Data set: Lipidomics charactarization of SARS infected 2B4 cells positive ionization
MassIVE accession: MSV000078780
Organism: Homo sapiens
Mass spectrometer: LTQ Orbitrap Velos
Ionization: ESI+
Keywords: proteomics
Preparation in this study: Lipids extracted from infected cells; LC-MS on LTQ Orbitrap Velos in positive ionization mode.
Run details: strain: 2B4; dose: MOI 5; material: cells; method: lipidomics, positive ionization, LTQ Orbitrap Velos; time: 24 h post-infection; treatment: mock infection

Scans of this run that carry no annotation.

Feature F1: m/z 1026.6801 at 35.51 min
 mass/charge        I [%]
    1008.747          100
     540.572           22
     522.570           18
     864.740           14
    1026.692           14
     521.595           12
     841.824            9
     846.843            8
     758.600            5
     520.552            5
     996.225            4
     982.621            4
    1018.149            4
     845.786            4
    1006.418            3
     682.665            3
     960.702            3
     900.190            3
     552.413            3
     539.687            3
     973.766            3
     863.487            3
     970.649            3
     718.603            3
     473.252            3
     929.130            2
     993.262            2
     503.745            2
     538.526            2
     416.423            2
     773.607            2
     879.167            2
     862.147            2
     980.763            2
     684.752            2
     702.701            2

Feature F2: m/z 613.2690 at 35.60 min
 mass/charge        I [%]
     596.145          100
     239.198           44
     557.388           39
     339.998           15
     327.342            7
     501.293            4
     556.477            3
     596.993            3
     594.409            2
     221.166            1

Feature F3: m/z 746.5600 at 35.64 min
 mass/charge        I [%]
     184.002          100
     388.240           40
     185.009           22
     728.507           11
     386.225           10
     359.250            9
     186.008            9
     605.551            7
     361.267            3
     622.592            3
     746.552            2
     408.301            2
     729.681            1
     362.276            1
     360.185            1
     339.357            1
     364.215            1

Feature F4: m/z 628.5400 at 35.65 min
 mass/charge        I [%]
     341.304          100
     342.298           84
     611.194           10
     269.188            7
     270.213            4
     203.125            4
     343.243            3
     254.218            3
     344.240            2
     395.309            2
     204.116            2
     340.165            2
     572.427            2
     396.315            2
     581.582            1
     253.247            1
     287.234            1
     345.241            1
     267.317            1
     244.245            1
     339.255            1
     171.049            1
     201.133            1
     609.962            1
     199.181            1
     187.104            1

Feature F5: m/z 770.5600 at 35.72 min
 mass/charge        I [%]
     184.010          100
     185.005           27
     646.550           12
     186.020           10
     629.626            8
     752.542            4
     386.285            3
     753.534            3
     711.508            2
     269.198            1
     627.533            1

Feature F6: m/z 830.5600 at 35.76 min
 mass/charge        I [%]
     184.025          100
     770.549           66
     771.534           62
     645.620           32
     631.633           31
     668.762           23
     646.549           14
     812.644           11
     647.549           10
     769.574            6
     772.570            5
     689.664            4
     811.615            3
     185.064            3
     813.705            3
     510.516            3
     630.716            3
     629.540            2
     648.592            2
     795.656            2
     729.717            1
     644.642            1
     743.642            1
     672.459            1
     526.358            1
     819.159            1

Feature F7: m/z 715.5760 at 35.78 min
 mass/charge        I [%]
     574.527          100
     184.032           97
     697.585           13
     573.548            8
     185.024            4
     656.487            4
     575.617            1
     698.431            1

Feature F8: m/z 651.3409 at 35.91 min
 mass/charge        I [%]
     634.261          100
     295.267           83
     595.394           66
     321.988           40
     277.259            8
     341.297            6
     539.337            5
     632.835            4
     184.034            3
     459.335            3
     594.527            3
     193.069            3
     634.909            2
     403.270            1
     357.005            1
     596.233            1
     151.060            1
     195.163            1
     367.316            1
     165.152            1

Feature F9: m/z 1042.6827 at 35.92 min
 mass/charge        I [%]
     556.542          100
     880.598           36
     538.594           26
     718.638           24
    1024.834            9
     996.637            2
     881.639            1
    1013.080            1
     460.289            1
     983.098            1
    1025.699            1
     956.673            1
     774.659            1
     957.451            1

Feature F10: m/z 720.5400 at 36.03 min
 mass/charge        I [%]
     184.073          100
     185.076           25
     186.077           10
     124.999            2
     385.272            2

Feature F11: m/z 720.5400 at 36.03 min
 mass/charge        I [%]
     184.017          100
     336.200           91
     385.257           45
     184.996           29
     702.507           19
     186.004           12
     362.219            8
     364.212            6
     238.216            4
     360.214            4
     579.486            3
     359.354            2
     596.479            2
     357.229            2
     361.244            1

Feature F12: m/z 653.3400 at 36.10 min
 mass/charge        I [%]
     636.320          100
     295.254           53
     597.363           26
     297.243           26
     323.992           22
     635.672           21
     296.250           20
     322.006           14
     634.821           13
     596.362           12
     341.277           11
     322.994            9
     369.309            7
     277.302            6
     367.336            5
     541.404            3
     267.274            3
     201.205            3
     342.412            3
     157.133            3
     213.149            2
     529.549            2
     278.277            2
     313.254            2
     507.485            2
     195.062            2
     182.163            2
     279.258            2
     199.159            2
     579.458            2
     185.193            2
     203.180            2
     171.034            2
     285.265            2
     145.036            2
     159.108            2

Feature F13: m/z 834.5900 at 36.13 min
 mass/charge        I [%]
     183.999          100
     747.527           30
     649.573           30
     184.976           25
     816.570           11
     647.466            7
     186.106            6
     748.548            5
     563.410            5
     676.561            4
     775.556            3
     774.574            3
     627.614            3
     675.581            2
     817.724            2
     207.883            2
     692.491            2
     736.668            2
     635.617            2
     650.777            2
     788.636            2
     508.412            1
     678.585            1
     548.413            1

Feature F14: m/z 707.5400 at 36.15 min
 mass/charge        I [%]
     184.011          100
     651.418           31
     185.000           18
     583.475            5
     595.354            4
     689.468            2
     661.609            2
     186.021            2

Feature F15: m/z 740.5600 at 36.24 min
 mass/charge        I [%]
     599.532          100
     184.016           94
     681.487           24
     598.568           11
     723.424           10
     597.529            8
     557.477            6
     184.896            3
     722.752            3
     454.329            1

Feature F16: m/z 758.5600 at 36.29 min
 mass/charge        I [%]
     184.019          100
     185.012           26
     186.003           11
     699.586            2
     617.538            1
     740.666            1

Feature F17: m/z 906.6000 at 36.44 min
 mass/charge        I [%]
     888.674          100
     847.645           88
     646.601           86
     889.708           44
     283.070           24
     723.535           22
     846.579           20
     184.060           19
     721.738           18
     308.106           15
     832.707           15
     624.717           14
     663.210           13
     626.630           13
     877.723           12
     870.643           12
     645.642           12
     866.286           11
     589.505           10
     604.536           10
     864.857            9
     627.565            9
     688.644            9
     848.463            9
     325.095            9
     650.586            8
     819.695            8
     395.324            8
     605.610            8
     664.445            8
     765.599            7
     500.693            7
     648.644            7
     850.453            7
     872.710            7
     628.559            7

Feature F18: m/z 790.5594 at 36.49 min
 mass/charge        I [%]
     605.575          100
     649.548           26
     184.024           10
     606.303            4
     772.639            2
     591.588            1
     731.511            1
     535.487            1

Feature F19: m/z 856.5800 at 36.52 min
 mass/charge        I [%]
     183.994          100
     657.652           14
     796.427           12
     797.496            9
     671.684            6
     769.546            6
     838.640            6
     184.938            4
     776.500            4
     673.574            3
     837.911            3
     656.891            3
     570.430            2
     672.585            2
     839.606            2
     770.588            2
     821.703            2
     282.993            2
     820.786            1
     546.480            1
     791.688            1
     526.378            1
     798.582            1
     575.590            1

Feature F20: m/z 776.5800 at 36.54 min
 mass/charge        I [%]
     635.498          100
     591.559           45
     183.986           43
     577.523           11
     506.409            7
     758.542            7
     636.142            3
     392.257            2
     550.388            2
     522.327            2
     717.452            1
     385.228            1

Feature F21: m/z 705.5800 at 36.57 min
 mass/charge        I [%]
     184.036          100
     185.029           31
     687.610           18
     186.022           14

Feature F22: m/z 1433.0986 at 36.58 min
 mass/charge        I [%]
     913.627          100
     730.564           81
     703.590           57
     744.582            7
     717.689            3
     704.223            3
     685.656            2
    1374.196            2
     914.638            2
     833.684            2
     886.701            1

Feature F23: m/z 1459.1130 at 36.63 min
 mass/charge        I [%]
     939.632          100
     756.559           78
     703.593           54
     770.677            9
     717.664            3
     757.332            2
     685.701            2
     886.683            2
     755.583            1
     859.782            1
     880.626            1

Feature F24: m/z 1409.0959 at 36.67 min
 mass/charge        I [%]
     889.651          100
     706.568           82
     703.609           66
     720.616            8
     704.583            8
     705.660            7
     888.818            7
     717.612            4
     887.681            3
     886.703            3
     809.639            2
     685.651            2
     707.415            2
     890.669            1
     830.573            1
    1350.190            1

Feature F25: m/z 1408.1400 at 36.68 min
 mass/charge        I [%]
     704.594          100
     887.669           83
     703.574           72
     705.660           69
     888.667           54
     886.660           31
     717.721            4
     718.782            3
     685.635            3
     690.701            2
     686.621            2
    1349.217            2
     367.197            2
     706.712            2
     889.801            2
     664.553            1
     744.632            1
     719.684            1
     807.764            1
     789.842            1
     687.657            1
     790.589            1

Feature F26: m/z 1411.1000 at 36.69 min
 mass/charge        I [%]
     890.660          100
     707.588           80
     891.642           70
     704.599           62
     706.590           46
     708.555           42
     705.612           42
     889.630           39
     703.603           34
     721.632           10
     722.596            6
     720.619            4
     888.670            3
    1352.051            3
     719.712            3
     709.270            3
     718.721            2
     686.708            2
     892.493            2
     811.665            2
     810.771            1
     717.717            1
     887.807            1

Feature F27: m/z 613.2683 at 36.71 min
 mass/charge        I [%]
     501.311          100
     445.248           25
     557.373           14
     340.003            5
      95.085            4
     389.187            3
     109.101            3
     137.132            2
     351.207            2
     295.144            2
     126.909            1
     123.116            1

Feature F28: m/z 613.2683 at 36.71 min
 mass/charge        I [%]
     557.367          100
     596.239           28
     239.162           13
     501.317            9
     595.593            5
     339.953            5
     558.046            4
     327.258            2
     594.694            1
     556.356            1

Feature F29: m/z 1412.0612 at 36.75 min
 mass/charge        I [%]
     706.553          100
     707.579           98
     720.599           14
     721.591           13
     890.648            7
    1354.034            5
     889.724            5
     708.549            4
     892.648            3
     891.743            3
     709.566            2
     704.649            2
     893.641            2
     791.802            1
     831.612            1
     792.785            1

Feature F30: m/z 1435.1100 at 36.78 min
 mass/charge        I [%]
     915.653          100
     732.591           77
     703.597           55
     731.610           18
     914.648           16
     704.634           12
     746.616           10
     730.575            9
     913.703            8
     705.604            6
     717.706            3
    1376.175            3
     916.447            2
     729.588            2
     744.461            2
     728.587            2
     685.608            2
     886.769            2
     835.799            2
     745.646            1
     856.627            1
